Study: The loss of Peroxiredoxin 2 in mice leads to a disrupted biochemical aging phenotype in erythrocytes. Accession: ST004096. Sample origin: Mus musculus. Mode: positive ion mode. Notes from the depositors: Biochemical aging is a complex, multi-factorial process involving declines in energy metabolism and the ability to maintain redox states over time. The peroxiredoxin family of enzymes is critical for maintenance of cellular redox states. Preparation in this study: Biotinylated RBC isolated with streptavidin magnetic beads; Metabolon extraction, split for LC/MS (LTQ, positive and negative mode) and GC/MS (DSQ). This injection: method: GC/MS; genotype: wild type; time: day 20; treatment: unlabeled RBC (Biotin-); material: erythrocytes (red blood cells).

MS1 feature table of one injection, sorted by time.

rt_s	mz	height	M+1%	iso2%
1068	179.2	6.5e4	-	-
1068	131.1	7.8e4	-	-
1068	327.7	7.6e4	-	-
1069	190.1	6.3e4	-	-
1069	355.1	1.6e5	-	-
1069	356.2	7.2e4	-	-
1069	130.6	6.5e4	-	-
1069	75.3	1.1e5	-	-
1069	279.8	6.9e4	-	-
1069	264.8	9.3e4	-	-
1069	91.1	6.8e4	-	-
1070	145.2	6.2e4	-	-
1070	205.7	1.5e5	-	-
1070	220.8	1.2e5	-	-
1070	344.1	6.4e4	-	-
1070	326.1	1.0e5	-	-
1070	489.2	6.1e4	-	-
1071	280.4	1.5e5	-	-
1071	253.3	7.0e4	-	-
1071	135.1	1.1e5	-	-
1071	72.4	2.1e5	-	-
1071	146.1	8.8e4	-	-
1071	132.1	6.2e4	-	-
1072	205.1	1.5e5	-	-
1072	189.0	6.8e4	-	-
1072	204.1	6.0e4	-	-
1072	340.2	1.4e5	-	-
1072	119.1	6.4e4	-	-
1073	249.0	1.4e5	-	-
1073	339.0	7.1e4	-	-
1073	96.0	2.1e5	-	-
1074	415.0	9.7e4	-	-
1074	279.6	7.6e4	-	-
1074	235.2	6.0e4	-	-
1074	205.4	1.2e5	-	-
1074	251.2	6.7e4	-	-
1074	284.2	6.3e4	-	-
1074	355.4	6.3e4	-	-
1075	72.0	9.7e4	-	-
1075	96.8	8.0e4	-	-
1075	78.1	5.9e4	-	-
1075	194.1	1.1e5	-	-
1076	118.7	6.4e4	-	-
1076	114.9	7.7e4	-	-
1077	489.2	6.4e4	-	-
1077	119.0	9.4e4	-	-
1077	280.5	2.0e5	-	-
1077	355.9	6.9e4	-	-
1078	284.2	6.5e4	-	-
1078	72.3	2.2e5	-	-
1078	204.0	6.9e4	-	-
1078	104.9	5.9e4	-	-
1079	176.7	1.3e5	-	-
1079	146.0	8.3e4	-	-
1079	71.9	7.5e4	-	-
1079	78.0	6.1e4	-	-
1079	203.5	8.8e4	-	-
1080	205.5	1.2e5	-	-
1080	195.2	7.6e4	-	-
1081	326.0	8.9e4	-	-
